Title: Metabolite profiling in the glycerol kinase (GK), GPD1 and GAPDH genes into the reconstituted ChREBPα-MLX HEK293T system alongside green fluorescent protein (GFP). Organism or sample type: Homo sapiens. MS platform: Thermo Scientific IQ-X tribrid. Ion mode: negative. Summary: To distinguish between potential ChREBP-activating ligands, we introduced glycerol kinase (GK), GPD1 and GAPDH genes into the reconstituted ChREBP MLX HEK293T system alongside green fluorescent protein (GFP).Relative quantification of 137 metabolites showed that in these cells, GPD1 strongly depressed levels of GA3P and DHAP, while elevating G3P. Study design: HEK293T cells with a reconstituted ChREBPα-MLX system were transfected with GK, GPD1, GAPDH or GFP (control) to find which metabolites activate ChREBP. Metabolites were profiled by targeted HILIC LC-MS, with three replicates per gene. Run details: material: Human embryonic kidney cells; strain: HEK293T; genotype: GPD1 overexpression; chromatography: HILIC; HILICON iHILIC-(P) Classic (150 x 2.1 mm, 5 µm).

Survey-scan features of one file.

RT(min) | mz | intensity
9.86 | 633.125 | 2.7e4
9.86 | 173.002 | 2.2e4
9.86 | 129.013 | 2.2e4
9.86 | 353.004 | 1.6e4
9.86 | 130.033 | 1.2e4
9.89 | 166.975 | 1.2e5
9.89 | 306.067 | 5.7e4
9.89 | 649.100 | 5.5e4
9.89 | 124.007 | 2.4e4
9.89 | 272.089 | 1.3e4
9.97 | 191.009 | 1.6e5
9.97 | 371.538 | 1.5e5
9.97 | 744.083 | 1.5e5
9.97 | 191.006 | 5.9e4
9.97 | 228.975 | 5.0e4
9.97 | 74.994 | 3.2e4
9.97 | 191.038 | 2.1e4
9.97 | 130.998 | 1.7e4
9.99 | 294.993 | 1.9e5
9.99 | 231.000 | 1.2e5
9.99 | 217.016 | 7.6e4
9.99 | 405.016 | 6.9e4
9.99 | 168.999 | 4.9e4
9.99 | 95.006 | 3.5e4
9.99 | 114.996 | 3.4e4
9.99 | 191.035 | 2.5e4
9.99 | 372.970 | 2.4e4
9.99 | 597.042 | 2.2e4
9.99 | 465.982 | 1.7e4
9.99 | 391.032 | 1.7e4
9.99 | 216.020 | 1.6e4
9.99 | 255.995 | 1.6e4
9.99 | 167.991 | 1.3e4
10.02 | 126.989 | 3.7e4
10.02 | 154.998 | 2.4e4
10.02 | 89.021 | 2.2e4
10.02 | 421.002 | 1.8e4
10.02 | 273.010 | 1.7e4
10.04 | 275.017 | 1.5e5
10.04 | 101.024 | 1.3e5
10.04 | 293.997 | 4.4e4
10.04 | 109.041 | 3.5e4
10.04 | 83.025 | 2.4e4
10.04 | 106.041 | 2.4e4
10.04 | 113.036 | 1.9e4
10.04 | 99.020 | 1.8e4
10.04 | 137.005 | 1.3e4
10.07 | 273.002 | 1.6e4
10.07 | 124.007 | 1.3e4
10.10 | 535.084 | 7.4e4
10.10 | 76.988 | 2.0e4
10.12 | 290.967 | 4.7e4
10.15 | 402.995 | 2.1e5
10.15 | 493.946 | 1.7e5
10.15 | 111.020 | 1.2e5
10.15 | 273.465 | 1.1e5
10.15 | 252.961 | 7.6e4
10.15 | 392.903 | 3.7e4
10.15 | 564.951 | 3.7e4
10.15 | 547.936 | 3.6e4
10.15 | 270.812 | 3.3e4
10.15 | 505.432 | 2.5e4
10.15 | 240.977 | 2.1e4
10.15 | 735.930 | 1.8e4
10.15 | 274.464 | 1.7e4
10.15 | 602.907 | 1.3e4
10.15 | 269.950 | 1.3e4
10.18 | 442.017 | 2.1e5
10.18 | 301.531 | 4.0e4
10.18 | 554.500 | 1.9e4
10.18 | 512.923 | 1.8e4
10.18 | 746.916 | 1.6e4
10.18 | 473.474 | 1.5e4
10.18 | 281.972 | 1.4e4
10.20 | 520.916 | 5.4e4
10.20 | 126.031 | 4.0e4
10.20 | 90.971 | 3.6e4
10.20 | 542.886 | 2.0e4
10.20 | 262.057 | 1.9e4
10.20 | 89.021 | 1.6e4
10.20 | 323.028 | 1.4e4
10.23 | 175.025 | 4.5e4
10.23 | 157.014 | 1.4e4
10.25 | 205.035 | 1.7e5
10.25 | 372.971 | 3.2e4
10.25 | 263.041 | 1.6e4
10.25 | 366.026 | 1.3e4
10.28 | 116.960 | 1.5e5
10.28 | 423.125 | 1.6e4
10.28 | 773.197 | 1.4e4
10.31 | 101.024 | 1.0e5
10.31 | 89.027 | 6.1e4
10.31 | 94.983 | 1.8e4
10.33 | 303.458 | 2.8e4
10.33 | 585.954 | 1.8e4
10.33 | 607.924 | 1.5e4
10.36 | 76.970 | 1.5e5
10.38 | 161.009 | 1.2e5
10.38 | 73.029 | 5.2e4
10.38 | 99.009 | 2.7e4
10.38 | 89.021 | 1.8e4
10.38 | 174.041 | 1.3e4
10.41 | 129.019 | 8.5e4
10.44 | 286.068 | 2.1e4
10.44 | 391.032 | 2.1e4
10.46 | 168.991 | 2.1e5
10.46 | 154.998 | 8.6e4
10.46 | 304.078 | 6.2e4
10.46 | 191.011 | 5.0e4
10.46 | 376.944 | 4.0e4
10.46 | 716.940 | 1.4e4
10.49 | 503.946 | 1.6e5
10.49 | 272.972 | 6.3e4
10.49 | 252.469 | 4.9e4
10.49 | 402.011 | 4.5e4
10.49 | 678.984 | 3.5e4
10.49 | 421.467 | 2.2e4
10.49 | 492.961 | 2.2e4
10.49 | 281.480 | 2.0e4
10.49 | 360.970 | 1.9e4
10.49 | 521.957 | 1.9e4
10.49 | 264.975 | 1.9e4
10.49 | 821.972 | 1.8e4
10.49 | 259.022 | 1.6e4
10.49 | 843.943 | 1.5e4
10.49 | 169.492 | 1.5e4
10.49 | 563.967 | 1.3e4
10.52 | 519.932 | 3.1e4
10.52 | 546.952 | 2.1e4
10.52 | 110.036 | 1.4e4
10.52 | 398.955 | 1.4e4
10.52 | 74.994 | 1.3e4
10.54 | 170.046 | 2.6e4
10.54 | 264.952 | 1.8e4
10.57 | 126.056 | 9.3e4
10.57 | 100.040 | 4.1e4
10.57 | 82.066 | 3.8e4
10.57 | 230.013 | 2.6e4
10.57 | 160.044 | 2.0e4
10.57 | 116.900 | 1.7e4
10.57 | 206.029 | 1.6e4
10.59 | 96.977 | 2.3e4
10.59 | 174.041 | 2.1e4
10.59 | 124.007 | 1.9e4
10.62 | 113.024 | 4.3e4
10.62 | 210.540 | 2.6e4
10.65 | 368.999 | 1.5e5
10.65 | 183.996 | 2.9e4
10.65 | 111.012 | 1.9e4
10.65 | 96.972 | 1.5e4
10.67 | 147.030 | 1.1e5
10.67 | 101.024 | 1.0e5
10.67 | 230.529 | 1.3e4
10.73 | 129.019 | 1.8e5
10.73 | 116.900 | 1.3e4
10.75 | 102.020 | 7.0e4
10.75 | 96.977 | 2.7e4
10.75 | 601.008 | 1.5e4
10.78 | 237.007 | 1.7e5
10.78 | 133.014 | 1.2e5
10.78 | 115.004 | 5.6e4
10.78 | 616.982 | 4.1e4
10.78 | 120.996 | 1.9e4
10.78 | 289.010 | 1.5e4
10.78 | 654.937 | 1.4e4
10.78 | 638.963 | 1.4e4
10.81 | 99.009 | 2.1e4
10.83 | 134.895 | 6.4e4
10.83 | 131.994 | 3.0e4
10.83 | 136.892 | 2.3e4
10.83 | 176.843 | 2.2e4
10.83 | 208.934 | 1.5e4
10.83 | 178.843 | 1.3e4
10.86 | 171.030 | 1.9e5
10.86 | 127.040 | 9.7e4
10.86 | 404.130 | 2.0e4
10.86 | 215.019 | 1.5e4
10.88 | 390.115 | 2.3e4
10.88 | 89.022 | 1.9e4
10.88 | 482.038 | 1.8e4
10.91 | 132.030 | 7.1e4
10.91 | 175.036 | 5.9e4
10.91 | 272.992 | 2.3e4
10.94 | 388.944 | 5.3e4
10.94 | 272.472 | 2.6e4
10.94 | 565.934 | 1.5e4
10.96 | 271.472 | 2.0e5
10.96 | 442.016 | 6.6e4
10.96 | 559.938 | 5.3e4
10.96 | 532.967 | 4.7e4
10.96 | 581.909 | 2.5e4
10.96 | 74.994 | 2.5e4
10.96 | 551.945 | 1.7e4
10.96 | 603.973 | 1.4e4
10.99 | 376.099 | 1.6e4
11.02 | 246.062 | 3.8e4
11.02 | 549.050 | 2.1e4
11.02 | 174.947 | 1.4e4
11.04 | 201.135 | 4.4e4
11.04 | 191.024 | 2.6e4
